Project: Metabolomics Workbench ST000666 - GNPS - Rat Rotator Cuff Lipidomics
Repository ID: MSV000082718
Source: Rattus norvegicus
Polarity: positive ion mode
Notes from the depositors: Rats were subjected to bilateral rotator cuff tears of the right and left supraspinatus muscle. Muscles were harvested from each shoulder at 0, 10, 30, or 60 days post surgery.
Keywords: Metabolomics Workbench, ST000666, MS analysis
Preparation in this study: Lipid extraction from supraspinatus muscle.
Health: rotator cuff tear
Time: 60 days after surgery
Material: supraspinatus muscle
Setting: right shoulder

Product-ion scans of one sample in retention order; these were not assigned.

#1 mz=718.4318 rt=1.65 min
496.3393 100
184.0729 19
718.4269 16
478.3285 10
554.3936 5
313.2718 1

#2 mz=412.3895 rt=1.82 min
343.1936 100
59.0636 47
412.3885 28
218.0220 11
217.0185 8
395.2617 3
403.2511 3
343.1558 2
183.0350 2
345.0719 2

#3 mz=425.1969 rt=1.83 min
343.1943 100
425.1966 95
412.3874 54
408.3410 53
218.0211 16
217.0179 15
239.1477 6
89.0598 5
412.3508 5
401.2326 5

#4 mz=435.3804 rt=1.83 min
425.1960 100
435.3776 64
408.3394 57
59.0637 46
412.3889 35
343.1925 34
425.3665 31
412.3524 8
424.9698 5
239.1510 5

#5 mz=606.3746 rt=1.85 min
522.3546 100
606.3749 42
184.0724 42
548.3676 33
504.3446 14
548.3115 7
195.0339 6
548.2878 4
217.0163 4
489.2361 3

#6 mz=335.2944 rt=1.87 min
282.2789 100
300.2898 13
252.2691 10
264.2687 8
335.2941 6
283.2594 2
239.9939 2
265.2565 1
282.1684 1

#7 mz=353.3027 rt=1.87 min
282.2778 100
335.2937 74
353.3055 15
264.2672 11
300.2899 11
250.9930 9
232.9799 7
293.0030 6
335.1879 6
307.3007 6

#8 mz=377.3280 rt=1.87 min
335.2943 100
282.2779 87
377.3241 49
353.3074 22
269.0034 19
319.1911 17
59.0630 15
311.0162 14
300.2913 12
148.8904 11

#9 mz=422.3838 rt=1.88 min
335.2910 100
377.3252 99
391.3503 68
282.2786 58
391.2359 39
312.0132 34
422.3886 33
195.0395 33
149.0227 32
337.2083 31

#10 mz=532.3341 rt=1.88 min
524.3577 100
532.3376 73
407.3357 44
473.2614 28
184.0740 21
146.9812 15
424.3489 15
424.3717 12
327.2935 12
186.0769 12

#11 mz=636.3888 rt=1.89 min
636.3854 100
622.4068 88
184.0729 87
544.3350 19
485.2672 11
524.3585 8
532.3353 7
441.9848 6
473.2603 6
622.0403 4

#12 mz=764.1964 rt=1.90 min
636.3827 100
622.4074 54
184.0723 38
570.1688 36
764.1956 23
544.3322 10
618.0042 7
441.9876 5
636.1876 5
532.3378 4

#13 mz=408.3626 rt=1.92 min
377.3252 100
195.1229 32
394.3526 28
363.3061 23
333.3003 18
408.3630 12
311.0153 7
320.1996 6
293.0072 5
251.0503 5

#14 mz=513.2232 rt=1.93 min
480.3429 100
513.2211 13
339.2874 9
184.0736 5
462.3012 3
195.0334 3
240.0998 2
232.9815 2
319.1949 2
186.0778 1

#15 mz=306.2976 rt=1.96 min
289.2736 100
195.0348 49
237.0818 29
57.0723 19
107.0696 16
306.2970 15
71.0866 15
289.2179 8
85.1031 7
89.0618 6

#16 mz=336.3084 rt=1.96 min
319.2872 100
151.0954 20
289.2724 19
301.2888 11
89.0601 7
57.0729 3
95.0863 3
69.0715 3
71.0869 2
306.3026 2

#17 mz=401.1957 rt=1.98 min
195.0354 100
371.0544 29
401.1964 14
389.0634 8
319.1923 4
329.0058 3
337.2028 2
353.0450 1
268.9571 1
59.0630 1

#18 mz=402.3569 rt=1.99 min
195.0346 100
371.0533 100
283.2628 88
402.3539 75
329.0047 33
311.0006 22
294.9998 16
268.9472 11
184.8513 7
192.8962 7

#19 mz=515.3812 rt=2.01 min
184.0726 100
510.3547 55
492.3437 26
327.2900 10
515.3790 3
166.0626 3
433.2665 3
258.1099 2
59.0629 1
124.9999 1

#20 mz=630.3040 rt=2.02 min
510.3521 100
594.3765 65
184.0725 19
630.3076 18
492.3481 7
527.2018 5
568.4043 5
548.3013 4
532.3395 4
548.3812 3

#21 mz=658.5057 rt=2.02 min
510.3529 100
594.3762 75
658.5073 43
630.3038 32
184.0713 16
527.2055 14
617.1699 11
492.3423 9
641.4722 8
630.3327 8

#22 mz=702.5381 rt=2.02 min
510.3541 100
594.3701 74
658.5074 71
617.1752 32
658.4019 28
702.5364 28
527.2049 23
630.3120 22
641.4821 21
184.0740 19

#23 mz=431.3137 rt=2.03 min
237.0815 100
284.2950 63
195.0359 60
302.3053 41
431.3128 35
254.2821 9
243.1683 8
116.9671 7
266.2827 5
134.9777 4

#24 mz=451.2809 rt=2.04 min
438.2966 100
266.2838 37
284.2939 16
420.2834 12
431.3166 6
237.0813 5
239.1481 4
421.3551 4
195.0352 4
364.2592 3

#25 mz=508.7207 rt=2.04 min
438.2983 100
492.3445 98
266.2859 25
284.2977 13
451.2740 10
451.2072 8
364.2590 7
420.2830 7
438.3720 6
475.2879 6

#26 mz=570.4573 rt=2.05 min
532.3374 100
473.2635 63
570.4576 31
512.3615 27
553.4317 7
327.2931 5
511.3623 2
177.1101 2
184.0724 2
371.2258 2

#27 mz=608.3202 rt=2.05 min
608.3245 100
532.3375 50
570.4602 29
473.2623 28
512.3630 20
548.3062 9
553.4304 9
492.2766 6
104.1072 4
184.0720 4

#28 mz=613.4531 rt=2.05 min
608.3239 100
532.3389 22
613.4564 19
473.2678 15
570.4550 15
512.3628 11
548.3022 9
492.2788 8
553.4404 6
463.2140 5

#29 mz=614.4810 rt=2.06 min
608.3233 100
614.4789 79
532.3369 40
473.2665 18
597.4575 17
570.4583 14
512.3679 12
492.2776 10
548.2997 10
433.2043 6

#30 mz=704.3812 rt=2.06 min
510.3563 100
614.4805 73
608.3242 53
532.3354 21
704.3898 20
614.1790 19
613.4536 18
614.3361 15
184.0723 15
473.2625 13

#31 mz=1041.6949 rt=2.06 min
1041.6865 100
1019.7020 87
510.3575 54
614.4807 22
532.3371 18
608.3223 15
704.3907 12
597.4527 8
473.2609 7
614.1801 6

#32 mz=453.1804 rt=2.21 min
379.2837 100
453.1826 74
259.0641 61
319.1900 36
287.2344 33
217.0191 25
393.2292 22
185.1338 18
263.2383 18
361.2721 17

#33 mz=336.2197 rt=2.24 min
313.2050 100
295.1927 65
331.2157 12
336.2224 4
294.9482 1
327.2228 1

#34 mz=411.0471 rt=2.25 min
217.0172 100
313.2050 19
411.0454 14
295.1932 7
331.2157 2
310.1694 1
328.1803 1

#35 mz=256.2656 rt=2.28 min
256.2644 100
154.9767 12
163.0759 10
67.0576 8
239.1311 7
163.0858 6
141.1077 6
55.0595 5
95.0851 5
172.9861 2

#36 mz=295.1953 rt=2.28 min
295.1945 100
237.0821 59
195.0349 48
256.2623 28
116.9673 10
101.1084 4
56.9681 3
163.0767 3
134.9798 3
71.9544 2

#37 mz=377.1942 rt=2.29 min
313.2044 100
295.1939 63
377.1952 16
331.2154 11
336.2222 9
355.2846 7
237.0833 4
256.9648 4
274.9748 4
195.0350 3

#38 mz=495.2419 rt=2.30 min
313.2045 100
295.1942 27
377.2657 23
238.9994 21
377.1983 19
331.2140 18
495.2408 11
217.0168 9
377.2965 8
336.2225 6

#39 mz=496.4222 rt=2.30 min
313.2051 100
238.9984 78
184.0720 57
377.2664 40
283.1738 37
454.1838 27
295.1934 26
217.0188 23
478.3226 23
411.1728 19

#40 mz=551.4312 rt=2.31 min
496.3375 100
496.4206 40
313.2032 35
184.0720 34
283.1731 20
479.3941 16
239.0002 13
355.2533 11
295.1958 10
411.1643 10

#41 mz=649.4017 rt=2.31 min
649.3989 100
496.3401 40
551.4287 22
313.2052 20
551.3860 15
184.0722 14
496.4146 11
551.1920 11
295.1884 9
495.2341 8

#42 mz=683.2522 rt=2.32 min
683.2487 100
445.0213 71
427.0095 61
649.4057 50
496.3419 10
342.9165 9
551.3881 7
324.9079 5
589.2148 4
313.2039 4

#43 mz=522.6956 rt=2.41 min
184.0722 100
159.0656 34
184.0864 26
504.3476 26
459.2209 25
437.1925 8
104.1101 8

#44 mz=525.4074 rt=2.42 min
184.0735 100
507.3634 49
185.0763 23
104.1079 16
342.3087 6
523.7173 6
105.1109 5
506.3590 4
341.3051 3
86.0979 3

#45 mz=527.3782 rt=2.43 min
527.3794 100
525.3735 64
184.0732 34
507.3628 14
185.0764 12
509.3688 7
186.0780 7
342.3092 3
187.0802 2
104.1067 2

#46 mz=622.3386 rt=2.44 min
622.3381 100
524.3709 72
184.0729 18
562.3160 9
506.3595 8
506.2902 7
582.4250 3
447.2192 3
503.2442 3
477.2262 3

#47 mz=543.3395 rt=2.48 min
506.3597 100
454.3874 14
447.2848 7
341.3048 5
104.1074 5
506.2871 4
543.3343 4
477.2264 4
463.2668 2
447.2174 2

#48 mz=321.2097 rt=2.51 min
321.2098 100
256.2637 77
239.0008 2
279.1743 2
238.1556 1
256.1992 1
319.1936 1
241.1092 1
149.0230 1
303.2458 1

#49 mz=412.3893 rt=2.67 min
59.0634 100
412.3886 69
354.3386 44
336.3258 29
319.2993 21
301.2919 9
355.3178 7
217.0179 6
337.3104 6
218.0204 5

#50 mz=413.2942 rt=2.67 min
413.2946 100
59.0641 50
354.3383 34
367.2544 19
319.2969 17
395.2870 16
217.0178 14
336.3260 13
311.0116 12
293.0046 9

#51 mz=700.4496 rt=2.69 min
659.2858 100
700.4512 26
682.3625 14
184.0719 6
584.2442 3
559.3950 3
640.3193 3
637.3002 2
658.1841 2
657.1825 1

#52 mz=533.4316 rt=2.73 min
533.4294 100
237.0828 21
195.0355 17
295.2983 5
282.2786 2
441.9905 2
277.2864 1
267.1341 1
531.7578 1
178.0853 1

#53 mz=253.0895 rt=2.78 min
195.0359 100
59.0638 36
116.9685 32
253.0888 9
134.9785 3
152.9886 2
88.9376 2

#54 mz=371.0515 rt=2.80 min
195.0351 100
371.0537 65
237.0830 18
329.0072 16
310.9962 9
268.9490 7
116.9683 6
353.0458 5
184.8561 4
59.0635 3

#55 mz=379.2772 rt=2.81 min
371.0531 100
379.2809 71
195.0348 68
149.0228 37
329.0049 25
310.9966 11
353.0414 9
268.9509 7
143.1542 5
232.9661 5

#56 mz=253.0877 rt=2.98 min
195.0359 100
59.0637 37
116.9684 33
253.0889 8
134.9780 3
152.9885 2
237.0826 2
88.9376 2

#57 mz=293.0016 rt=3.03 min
269.0029 100
146.8724 85
148.8883 66
250.9928 61
232.9820 39
293.0002 16
287.0126 14
193.0211 6
235.0681 5
59.0620 4

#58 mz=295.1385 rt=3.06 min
237.0817 100
195.0349 84
116.9675 10
295.1350 3
134.9771 2
152.9882 2
59.0634 1

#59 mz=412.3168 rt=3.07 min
237.0821 100
275.2573 85
195.0348 67
218.0195 23
217.0156 20
412.3177 19
395.2901 12
377.3409 8
107.0727 5
269.0041 5

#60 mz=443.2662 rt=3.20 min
443.2669 100
309.2095 65
327.2202 63
217.0174 56
383.2471 16
411.0459 12
341.2359 9
323.2249 8
367.2829 6
345.2309 5

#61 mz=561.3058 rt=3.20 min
443.2685 100
327.2204 100
217.0177 68
309.2095 41
383.2466 18
341.2361 17
561.3135 16
345.2312 10
367.2815 6
323.2279 6

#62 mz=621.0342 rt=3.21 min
621.0405 100
217.0171 77
443.2690 72
445.0217 67
327.2197 54
603.0303 51
427.0112 44
561.3170 39
309.2062 15
383.2497 13

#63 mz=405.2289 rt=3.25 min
341.2354 100
323.2248 63
405.2271 33
364.2508 9
195.0351 8
359.2451 6
383.2830 3
211.0298 2
355.2516 2
322.2146 1

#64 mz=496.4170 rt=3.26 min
283.1744 100
496.4196 82
341.2357 80
381.2917 45
321.9871 37
184.0722 34
479.3929 32
177.1151 21
382.0025 12
381.1979 12

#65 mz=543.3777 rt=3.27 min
413.3207 100
517.2535 70
525.3718 49
543.3779 35
269.0029 19
336.2889 19
496.4119 14
283.1751 11
149.0740 10
496.3384 10

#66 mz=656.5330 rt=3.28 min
552.4017 100
184.0731 18
656.5277 14
534.3899 8
413.3195 5
525.3703 3
639.5039 2
517.2552 2
369.3287 2
543.3877 1

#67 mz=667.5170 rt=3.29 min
552.4003 100
656.5273 30
667.5156 17
534.3973 9
184.0730 6
639.4948 6
656.3694 4
543.3823 4
413.3176 3
517.2449 3

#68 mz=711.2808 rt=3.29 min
552.4005 100
711.2755 33
656.5244 27
427.0142 19
445.0231 15
667.5225 13
667.5492 9
413.3220 6
534.3974 6
327.2162 5

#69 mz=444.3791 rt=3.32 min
444.3766 100
59.0632 91
328.2205 11
310.2119 6
315.1794 5
327.2192 5
427.3015 5
325.3088 4
399.2445 3
384.2613 3

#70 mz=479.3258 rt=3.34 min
444.3772 100
479.3235 58
444.2738 27
59.0633 23
461.3837 14
328.2237 10
444.3278 9
427.3076 9
195.0339 8
327.2201 8

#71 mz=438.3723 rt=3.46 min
239.1474 100
421.3520 45
59.0640 11
421.2751 9
355.2487 8
184.0754 8
355.1956 8
420.3614 8
195.1209 7
149.0239 7

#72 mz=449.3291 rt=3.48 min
449.3356 100
59.0632 98
239.1485 28
438.3770 27
421.3561 21
195.0353 17
431.0153 16
438.2684 15
255.0018 15
388.9742 15

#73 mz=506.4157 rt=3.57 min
506.4193 100
399.2469 38
165.0898 26
399.3147 17
299.1628 14
338.9659 14
488.4099 13
151.0753 8
446.2407 5
274.9734 5

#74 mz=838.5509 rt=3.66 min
838.5558 100
820.5475 14
184.0724 12
697.5010 3
655.4884 2
779.4828 2
653.5463 1
679.4920 1
371.1012 1
355.0705 1

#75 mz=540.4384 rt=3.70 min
540.4456 100
327.2011 41
517.3198 21
523.4166 14
480.2656 9
499.3057 8
523.3628 7
436.2237 5
281.1360 5
177.1110 5

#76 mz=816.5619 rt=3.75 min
816.5729 100
184.0725 14
798.5621 14
401.3413 11
716.4832 1
383.3311 1
758.5733 1
676.4517 1
813.9874 1

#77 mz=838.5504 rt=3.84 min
788.5407 100
838.5530 50
184.0726 13
820.5486 4
770.5295 1
697.5014 1

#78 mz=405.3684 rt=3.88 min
405.3717 100
195.0356 12
211.0304 6
184.0717 3
237.2326 2
341.2361 2
387.0528 2
322.2222 1
149.0223 1
59.0629 1

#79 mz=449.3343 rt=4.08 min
413.2648 100
59.0632 62
449.3306 22
391.2830 21
269.0013 11
311.0135 10
301.1390 7
431.0172 6
250.9910 5
279.1590 4

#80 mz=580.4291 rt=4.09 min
413.2630 100
580.4294 71
449.3317 57
184.0712 35
449.0290 14
391.2801 11
311.0117 9
449.4185 6
195.0352 5
391.2961 5

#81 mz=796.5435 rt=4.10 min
796.5436 100
782.5605 90
184.0720 23
778.5269 10
764.5161 3
655.4890 2
637.4747 2
623.4962 1
738.5010 1
723.4857 1

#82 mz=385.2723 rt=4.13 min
385.2715 100
338.3418 96
256.2634 52
367.3340 6
338.2065 5
324.3194 5
338.2834 4
59.0624 4
368.3658 3
195.0359 3

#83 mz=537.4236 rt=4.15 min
537.4244 100
385.2737 39
59.0631 34
338.3398 10
385.3409 4
368.3579 3
385.3177 3
479.3721 3
385.3802 3
385.2071 2

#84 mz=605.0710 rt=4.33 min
217.0171 100
411.0452 77
605.0645 12
415.3561 7
415.2079 7
587.0529 7
429.0439 5
397.3403 2
415.2655 1
379.3334 1

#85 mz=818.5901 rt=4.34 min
818.5881 100
800.5760 19
184.0725 15
411.0450 5
217.0165 4
605.0641 1
759.4573 1
760.5773 1
587.0503 1
635.4679 1

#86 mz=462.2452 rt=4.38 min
377.2719 100
462.2489 21
395.2827 19
379.3046 15
268.1433 9
444.3551 7
437.3276 6
361.2934 6
418.2805 5
445.1176 5

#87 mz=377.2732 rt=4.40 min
377.2708 100
274.9737 12
256.9637 9
292.9851 4
317.0211 1
316.9927 1
375.2532 1
214.9517 1
232.9621 1
199.0625 1

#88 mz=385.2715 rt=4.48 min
360.3242 100
385.2736 94
340.3486 17
338.3416 7
367.3358 7
91.0558 3
159.1181 3
145.0998 3
67.0555 3
79.0551 2

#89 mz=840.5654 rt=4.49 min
814.5566 100
772.5482 52
840.5699 37
184.0723 18
338.3395 9
796.5519 7
675.6720 7
496.3346 2
321.3137 2
822.5662 2

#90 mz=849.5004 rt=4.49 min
814.5566 100
840.5681 95
849.5068 60
385.2733 50
772.5464 46
184.0722 11
675.6745 9
831.4953 8
657.5094 7
338.3400 5

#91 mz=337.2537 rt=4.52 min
321.3141 100
303.3021 12
279.0945 5
59.0620 4
295.0353 3
143.1541 2
321.1933 2
239.0011 1
81.0718 1
151.0901 1

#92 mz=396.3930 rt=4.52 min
59.0636 100
321.3165 13
396.3956 13
337.2711 8
149.0213 4
338.3388 2
379.2129 2
279.0949 2
295.0338 2
313.0493 1

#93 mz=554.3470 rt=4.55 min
436.3086 100
394.2971 59
217.0175 57
376.2875 17
554.3490 13
392.2815 9
360.3243 4
374.2766 3
371.1006 3
435.3428 3

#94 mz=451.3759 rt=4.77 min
419.3147 100
149.0222 54
451.3715 28
275.1629 21
321.2444 14
408.9828 14
419.2073 14
293.1740 14
59.0644 13
151.0738 12

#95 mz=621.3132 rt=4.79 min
445.0233 100
621.3063 100
487.3757 84
427.3571 56
427.0092 56
603.0238 44
445.3681 42
509.1829 30
565.2423 21
203.1053 19

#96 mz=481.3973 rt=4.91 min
415.3555 100
151.0738 15
59.0624 12
446.3693 11
481.4001 10
464.3794 8
177.0890 8
415.2009 6
191.1057 6
415.3953 4

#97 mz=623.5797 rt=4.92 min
623.5812 100
415.3568 28
286.2483 25
547.5191 17
59.0633 16
481.4024 10
464.3803 9
371.0519 8
446.3748 8
337.2734 8

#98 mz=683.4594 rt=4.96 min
445.3660 100
683.4615 72
417.3714 13
427.3580 12
307.3004 8
59.0645 7
385.3434 7
289.2890 6
399.3582 5
403.3528 4

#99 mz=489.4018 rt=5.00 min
489.4037 100
59.0639 22
431.3486 20
237.0820 13
195.0343 9
294.9948 7
447.0266 6
428.3604 5
472.3346 4
165.0910 4

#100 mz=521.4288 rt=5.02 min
521.4311 100
489.4082 81
59.0636 42
431.3499 13
428.3626 13
195.0338 8
472.3328 7
237.0811 6
471.3829 6
429.3687 6
